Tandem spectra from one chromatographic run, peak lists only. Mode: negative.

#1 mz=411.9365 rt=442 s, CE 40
M/Z, abundance
59.0141, 100.0
93.8599, 20.0
235.9733, 37.1
265.7009, 22.2
302.2942, 37.7

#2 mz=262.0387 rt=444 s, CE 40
M/Z, abundance
130.0173, 100.0
131.0141, 90.0
142.9255, 49.2
172.9358, 56.1
184.0249, 43.0
190.9840, 43.3

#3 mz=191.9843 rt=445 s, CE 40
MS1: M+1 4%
M/Z, abundance
59.0140, 100.0
107.9267, 5.2

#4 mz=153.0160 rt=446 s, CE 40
M/Z, abundance
52.9041, 7.6
120.8975, 8.6
126.8286, 8.7
130.0938, 8.3
133.0096, 100.0
153.0172, 18.7

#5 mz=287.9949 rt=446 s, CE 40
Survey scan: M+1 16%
M/Z, abundance
59.0140, 100.0
63.0217, 23.1
63.0353, 25.0
149.1163, 32.5

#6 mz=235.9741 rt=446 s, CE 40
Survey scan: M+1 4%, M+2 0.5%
M/Z, abundance
59.0140, 100.0
191.9845, 7.8
235.9740, 5.1

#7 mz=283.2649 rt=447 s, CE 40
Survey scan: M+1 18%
M/Z, abundance
283.1655, 0.9
283.2648, 100.0
283.3416, 1.4

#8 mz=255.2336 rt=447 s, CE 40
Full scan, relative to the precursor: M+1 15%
M/Z, abundance
63.8076, 1.0
255.2336, 100.0

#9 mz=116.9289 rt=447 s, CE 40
M/Z, abundance
99.9261, 35.5
100.9262, 6.9
116.9290, 100.0

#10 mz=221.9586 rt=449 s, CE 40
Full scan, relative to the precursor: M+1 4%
M/Z, abundance
59.0140, 100.0
68.8114, 9.4
92.2580, 9.8
93.4570, 11.9
95.2298, 10.7
100.7821, 9.4
165.9549, 11.1
177.9682, 60.5
193.2807, 11.9

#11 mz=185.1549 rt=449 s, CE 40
M/Z, abundance
99.9259, 42.0
185.1554, 100.0

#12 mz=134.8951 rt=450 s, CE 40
M/Z, abundance
99.9261, 5.4
134.8950, 100.0

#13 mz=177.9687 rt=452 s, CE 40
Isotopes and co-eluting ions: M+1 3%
M/Z, abundance
59.0140, 100.0

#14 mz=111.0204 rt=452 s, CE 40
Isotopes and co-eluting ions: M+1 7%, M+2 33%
M/Z, abundance
57.0556, 30.0
111.0205, 100.0

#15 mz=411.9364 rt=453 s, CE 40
M/Z, abundance
59.0141, 100.0
81.9716, 34.7
170.1880, 36.3
235.9737, 71.0
365.2454, 33.5

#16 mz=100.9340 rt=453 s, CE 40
M/Z, abundance
99.9261, 100.0
99.9466, 2.2
100.9262, 22.6
100.9339, 32.0
101.0612, 45.3
101.1358, 1.5

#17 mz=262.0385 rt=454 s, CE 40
M/Z, abundance
108.6863, 42.6
130.0174, 76.8
131.0146, 100.0
136.4009, 44.5
138.3448, 42.8

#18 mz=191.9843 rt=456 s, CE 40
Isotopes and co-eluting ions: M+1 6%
M/Z, abundance
59.0141, 100.0
107.9266, 6.3

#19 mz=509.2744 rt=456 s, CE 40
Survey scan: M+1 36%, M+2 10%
M/Z, abundance
58.9926, 30.9
127.9320, 36.7
131.9363, 34.3
145.0629, 35.5
226.1144, 33.6
381.3394, 33.3
448.7054, 37.7
509.2729, 100.0

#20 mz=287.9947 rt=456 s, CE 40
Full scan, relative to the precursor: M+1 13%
M/Z, abundance
57.0309, 23.5
59.0140, 100.0
76.9068, 24.9
127.9272, 23.8
160.1971, 22.7
191.0053, 24.0
261.7346, 24.2

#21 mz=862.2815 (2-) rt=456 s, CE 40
M/Z, abundance
729.7542, 85.3
738.0165, 80.5
1157.2257, 100.0

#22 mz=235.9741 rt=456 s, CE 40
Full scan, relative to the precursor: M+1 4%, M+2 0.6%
M/Z, abundance
59.0140, 100.0
191.9845, 8.1
235.9741, 5.1

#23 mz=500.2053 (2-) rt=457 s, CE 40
M/Z, abundance
81.2043, 63.9
85.7770, 72.3
96.0099, 100.0
113.8354, 80.3
126.9609, 73.1
128.0361, 90.7
211.3902, 86.5
222.7729, 89.7
275.2339, 70.2
399.9971, 81.1
791.2999, 76.1

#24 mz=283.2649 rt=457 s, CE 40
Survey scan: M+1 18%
M/Z, abundance
283.1750, 0.7
283.1860, 0.7
283.2649, 100.0
283.3218, 0.6
283.3384, 0.9

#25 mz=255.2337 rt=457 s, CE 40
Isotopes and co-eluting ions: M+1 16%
M/Z, abundance
63.8077, 1.0
255.2337, 100.0

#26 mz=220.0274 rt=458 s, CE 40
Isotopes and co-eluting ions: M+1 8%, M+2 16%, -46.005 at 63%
M/Z, abundance
87.9251, 19.2
101.1305, 24.8
114.8740, 19.9
220.0269, 100.0

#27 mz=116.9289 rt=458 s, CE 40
M/Z, abundance
99.9261, 35.0
100.9262, 7.2
116.9290, 100.0

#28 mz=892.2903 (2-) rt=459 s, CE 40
M/Z, abundance
182.9761, 81.1
302.2741, 100.0
577.6639, 89.4
625.3057, 83.6
1769.4419, 91.5

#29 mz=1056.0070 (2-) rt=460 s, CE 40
M/Z, abundance
172.6516, 27.0
172.9177, 27.5
268.8644, 30.2
293.2084, 28.9
557.0773, 27.4
625.2072, 29.0
816.4623, 35.1
1046.9985, 68.1
1047.4969, 99.6
1055.9916, 100.0

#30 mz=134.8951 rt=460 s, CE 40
M/Z, abundance
57.0212, 0.6
99.9261, 5.7
107.0497, 1.0
134.8950, 100.0

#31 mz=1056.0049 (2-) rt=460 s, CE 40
M/Z, abundance
255.2354, 25.1
495.8485, 30.0
623.9931, 32.6
624.1305, 28.7
640.9552, 33.5
951.8641, 33.7
1038.5142, 34.1
1046.9871, 53.9
1047.4940, 100.0
1056.0012, 56.5
1273.6732, 36.1
1786.1978, 34.9

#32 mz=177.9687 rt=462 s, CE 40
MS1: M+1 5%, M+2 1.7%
M/Z, abundance
59.0140, 100.0
90.9238, 4.8

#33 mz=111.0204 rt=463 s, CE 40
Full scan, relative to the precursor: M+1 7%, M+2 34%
M/Z, abundance
51.6180, 20.3
111.0203, 100.0

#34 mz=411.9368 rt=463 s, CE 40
M/Z, abundance
59.0139, 100.0
100.0077, 23.4
110.0085, 27.5
115.1508, 27.1
235.9755, 71.4
335.1861, 28.8

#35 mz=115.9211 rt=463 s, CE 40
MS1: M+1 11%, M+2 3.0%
M/Z, abundance
99.9261, 41.5
115.9210, 100.0

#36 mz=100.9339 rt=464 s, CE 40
M/Z, abundance
99.9261, 100.0
100.9262, 23.8
100.9340, 30.0
101.0611, 43.6

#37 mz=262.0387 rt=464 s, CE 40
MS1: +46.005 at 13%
M/Z, abundance
130.0176, 82.7
131.0141, 100.0
149.1297, 34.4
187.1991, 26.4

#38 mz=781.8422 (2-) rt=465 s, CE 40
M/Z, abundance
211.0404, 43.3
579.9550, 56.2
670.5641, 51.3
724.3070, 55.5
773.3386, 63.1
781.8361, 100.0

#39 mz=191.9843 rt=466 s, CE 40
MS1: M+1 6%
M/Z, abundance
59.0140, 100.0
107.9268, 6.2

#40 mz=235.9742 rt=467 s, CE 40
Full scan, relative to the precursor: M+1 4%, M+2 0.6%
M/Z, abundance
59.0140, 100.0
191.9845, 7.0
235.9741, 4.9

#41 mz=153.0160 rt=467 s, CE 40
M/Z, abundance
55.4160, 9.0
61.9898, 8.8
63.6503, 9.2
73.4856, 10.8
133.0095, 100.0
153.0175, 22.5

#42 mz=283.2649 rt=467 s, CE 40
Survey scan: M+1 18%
M/Z, abundance
283.1671, 0.7
283.2649, 100.0
283.3412, 1.4

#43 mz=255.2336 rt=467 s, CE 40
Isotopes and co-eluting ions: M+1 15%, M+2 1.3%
M/Z, abundance
255.1707, 1.0
255.2337, 100.0
255.3030, 0.6
255.3127, 1.0

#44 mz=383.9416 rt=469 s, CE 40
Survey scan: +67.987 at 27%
M/Z, abundance
59.0139, 100.0
78.1855, 25.6
101.2673, 25.7
235.9733, 56.2
322.4818, 38.7

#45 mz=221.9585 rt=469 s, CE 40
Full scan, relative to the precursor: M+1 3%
M/Z, abundance
59.0140, 100.0
70.2164, 12.5
100.5055, 11.2
109.6971, 10.9
132.3808, 11.7
146.2460, 15.9
177.9680, 75.6
214.2943, 12.0

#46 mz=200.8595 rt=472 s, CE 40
M/Z, abundance
59.0140, 21.6
99.9261, 100.0
200.8597, 71.4

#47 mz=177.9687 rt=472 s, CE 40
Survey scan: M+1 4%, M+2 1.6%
M/Z, abundance
59.0140, 100.0

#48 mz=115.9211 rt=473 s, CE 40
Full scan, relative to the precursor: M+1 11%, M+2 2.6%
M/Z, abundance
99.9261, 41.0
115.9210, 100.0

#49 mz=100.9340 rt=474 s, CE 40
M/Z, abundance
57.0345, 5.4
100.9340, 100.0

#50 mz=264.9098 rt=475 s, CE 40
M/Z, abundance
70.0267, 35.0
133.0102, 42.1
142.9256, 100.0
264.9113, 95.5

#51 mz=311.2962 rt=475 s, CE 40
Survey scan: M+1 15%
M/Z, abundance
78.5430, 28.6
107.3543, 28.5
114.1948, 29.3
201.7765, 29.6
311.2969, 100.0

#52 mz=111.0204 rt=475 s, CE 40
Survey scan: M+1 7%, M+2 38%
M/Z, abundance
77.3850, 33.3
79.3539, 34.7
111.0204, 100.0

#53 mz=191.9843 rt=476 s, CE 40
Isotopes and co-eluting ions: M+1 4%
M/Z, abundance
59.0140, 100.0
107.9265, 4.6

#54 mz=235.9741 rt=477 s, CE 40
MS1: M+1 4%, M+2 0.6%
M/Z, abundance
59.0140, 100.0
191.9845, 8.3
235.9742, 5.2

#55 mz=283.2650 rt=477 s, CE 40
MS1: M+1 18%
M/Z, abundance
283.1872, 0.9
283.2650, 100.0
283.3220, 0.6
283.3365, 0.7

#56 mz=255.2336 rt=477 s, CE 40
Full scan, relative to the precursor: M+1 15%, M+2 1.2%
M/Z, abundance
255.1497, 0.8
255.2337, 100.0
255.2841, 0.6
255.2979, 1.4

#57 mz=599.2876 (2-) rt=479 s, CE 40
M/Z, abundance
93.5026, 60.7
95.9501, 57.9
102.9546, 68.7
105.7708, 59.9
127.0512, 81.7
140.2200, 65.3
149.1133, 70.3
251.5829, 82.8
535.3882, 75.5
577.2681, 100.0
577.7753, 85.6
599.2816, 96.3
890.4672, 79.6

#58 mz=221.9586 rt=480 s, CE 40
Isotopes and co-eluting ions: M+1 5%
M/Z, abundance
51.4884, 10.4
59.0140, 100.0
65.8347, 10.9
79.2292, 11.6
118.2254, 9.9
121.5467, 10.6
177.9691, 56.6

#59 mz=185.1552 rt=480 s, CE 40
M/Z, abundance
99.9264, 35.4
185.1550, 100.0

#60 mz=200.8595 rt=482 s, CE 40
M/Z, abundance
59.0140, 16.6
99.9261, 100.0
200.8596, 69.6

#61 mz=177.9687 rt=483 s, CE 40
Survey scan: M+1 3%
M/Z, abundance
59.0140, 100.0
90.9237, 4.4

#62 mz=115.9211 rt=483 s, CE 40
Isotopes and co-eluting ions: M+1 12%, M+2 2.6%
M/Z, abundance
99.9261, 42.8
115.9210, 100.0

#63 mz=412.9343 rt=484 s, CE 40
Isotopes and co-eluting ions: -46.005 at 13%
M/Z, abundance
58.0262, 41.4
59.0140, 100.0
79.3274, 41.6
149.4731, 50.7

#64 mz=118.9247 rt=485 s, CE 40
M/Z, abundance
90.1283, 1.1
99.9262, 2.3
101.9243, 8.9
101.9305, 1.8
118.9247, 100.0

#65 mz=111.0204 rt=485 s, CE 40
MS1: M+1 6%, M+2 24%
M/Z, abundance
53.7812, 29.7
58.2532, 28.4
60.0940, 26.4
102.5996, 30.3
103.3176, 27.3
111.0204, 100.0

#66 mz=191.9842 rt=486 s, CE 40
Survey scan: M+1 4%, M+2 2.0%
M/Z, abundance
59.0140, 100.0
107.9265, 4.9

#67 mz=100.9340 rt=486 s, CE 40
M/Z, abundance
53.0163, 4.0
100.9340, 100.0

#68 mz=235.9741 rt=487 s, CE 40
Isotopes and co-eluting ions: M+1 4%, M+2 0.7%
M/Z, abundance
59.0140, 100.0
191.9845, 8.2
235.9740, 5.2

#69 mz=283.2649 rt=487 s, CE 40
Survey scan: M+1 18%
M/Z, abundance
283.1727, 0.9
283.1860, 0.6
283.2650, 100.0
283.3217, 0.5
283.3386, 0.9

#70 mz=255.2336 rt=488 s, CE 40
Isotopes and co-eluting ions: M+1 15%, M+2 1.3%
M/Z, abundance
255.1693, 1.4
255.2337, 100.0
255.3159, 1.0

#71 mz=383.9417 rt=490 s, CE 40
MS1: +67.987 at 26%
M/Z, abundance
59.0141, 100.0
153.0582, 20.6
173.8833, 20.1
207.9789, 27.6
235.9747, 32.4
249.8412, 20.7
265.2765, 22.6

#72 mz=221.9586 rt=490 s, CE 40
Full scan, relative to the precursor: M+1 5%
M/Z, abundance
59.0140, 100.0
90.9242, 14.6
177.9684, 56.6
186.9763, 11.9

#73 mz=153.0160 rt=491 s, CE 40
M/Z, abundance
60.0363, 7.9
83.0019, 7.6
133.0094, 100.0
153.0176, 19.7

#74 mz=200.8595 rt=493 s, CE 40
M/Z, abundance
59.0140, 18.0
99.9261, 100.0
200.8597, 74.0

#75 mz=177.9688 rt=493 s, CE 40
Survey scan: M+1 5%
M/Z, abundance
59.0140, 100.0

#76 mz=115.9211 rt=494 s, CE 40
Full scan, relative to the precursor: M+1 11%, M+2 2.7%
M/Z, abundance
99.9261, 41.6
115.9210, 100.0

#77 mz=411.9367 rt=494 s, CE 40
M/Z, abundance
59.0141, 100.0
107.9889, 28.9
147.1024, 31.6
220.8704, 31.8
221.2181, 34.5
235.9728, 42.4
250.0804, 33.9
302.2865, 50.8

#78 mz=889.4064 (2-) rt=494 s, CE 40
M/Z, abundance
131.7082, 34.1
168.8508, 38.7
173.8134, 46.0
245.7869, 33.0
341.9607, 34.8
653.1925, 46.0
880.8936, 71.1
889.4075, 100.0
1320.3688, 44.3

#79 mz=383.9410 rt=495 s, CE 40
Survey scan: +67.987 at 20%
M/Z, abundance
59.0141, 100.0
75.0982, 16.4
101.1263, 17.8
193.9613, 19.2
226.0577, 20.1
228.1812, 18.9
235.9742, 37.8
291.1610, 20.4
297.1566, 20.4
302.2699, 43.6
302.3120, 51.8

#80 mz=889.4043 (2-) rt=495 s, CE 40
M/Z, abundance
871.3799, 54.9
880.3909, 96.7
880.8939, 61.2
889.3965, 100.0
933.9620, 39.2
1188.2369, 41.6

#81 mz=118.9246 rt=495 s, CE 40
M/Z, abundance
70.0492, 0.9
99.9259, 2.6
101.9242, 7.6
118.9247, 100.0

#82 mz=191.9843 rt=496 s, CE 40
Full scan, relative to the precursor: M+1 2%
M/Z, abundance
59.0140, 100.0
107.9264, 6.5

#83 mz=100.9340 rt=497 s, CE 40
M/Z, abundance
54.0805, 4.0
67.9531, 4.0
100.9339, 100.0

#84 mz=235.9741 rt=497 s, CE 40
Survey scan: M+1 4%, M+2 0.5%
M/Z, abundance
59.0140, 100.0
191.9845, 7.8
235.9741, 4.8

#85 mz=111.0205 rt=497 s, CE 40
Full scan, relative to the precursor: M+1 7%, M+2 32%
M/Z, abundance
65.8622, 32.8
67.9258, 37.1
111.0204, 100.0

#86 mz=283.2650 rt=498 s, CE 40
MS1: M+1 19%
M/Z, abundance
283.1705, 0.8
283.2649, 100.0
283.3216, 0.6
283.3389, 1.1

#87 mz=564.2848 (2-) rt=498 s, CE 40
M/Z, abundance
81.0800, 56.9
128.0361, 100.0
177.7146, 50.3
591.3700, 61.6
869.4398, 59.8
1084.6572, 62.0

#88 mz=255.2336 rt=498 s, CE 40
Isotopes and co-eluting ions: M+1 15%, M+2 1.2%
M/Z, abundance
255.0904, 0.6
255.1729, 0.5
255.2337, 100.0
255.3014, 1.0
255.3093, 0.9

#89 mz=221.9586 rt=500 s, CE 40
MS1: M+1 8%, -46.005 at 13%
M/Z, abundance
59.0142, 100.0
78.9126, 10.6
177.9687, 56.6
185.9018, 12.0

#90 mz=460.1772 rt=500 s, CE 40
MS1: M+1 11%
M/Z, abundance
77.2797, 53.3
78.3865, 61.6
92.9697, 50.6
132.4070, 50.0
143.0467, 100.0
163.4319, 50.1
306.0777, 97.7

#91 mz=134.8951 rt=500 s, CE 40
M/Z, abundance
64.0474, 0.6
99.9262, 5.6
118.8574, 0.8
134.8951, 100.0

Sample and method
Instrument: Thermo Q Exactive HF hybrid Orbitrap
Run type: pooled QC
This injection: material: Brain cortex; chromatography: Reversed phase; Thermo Hypersil GOLD aQ (100 x 2.1mm,1.9um)
Dataset: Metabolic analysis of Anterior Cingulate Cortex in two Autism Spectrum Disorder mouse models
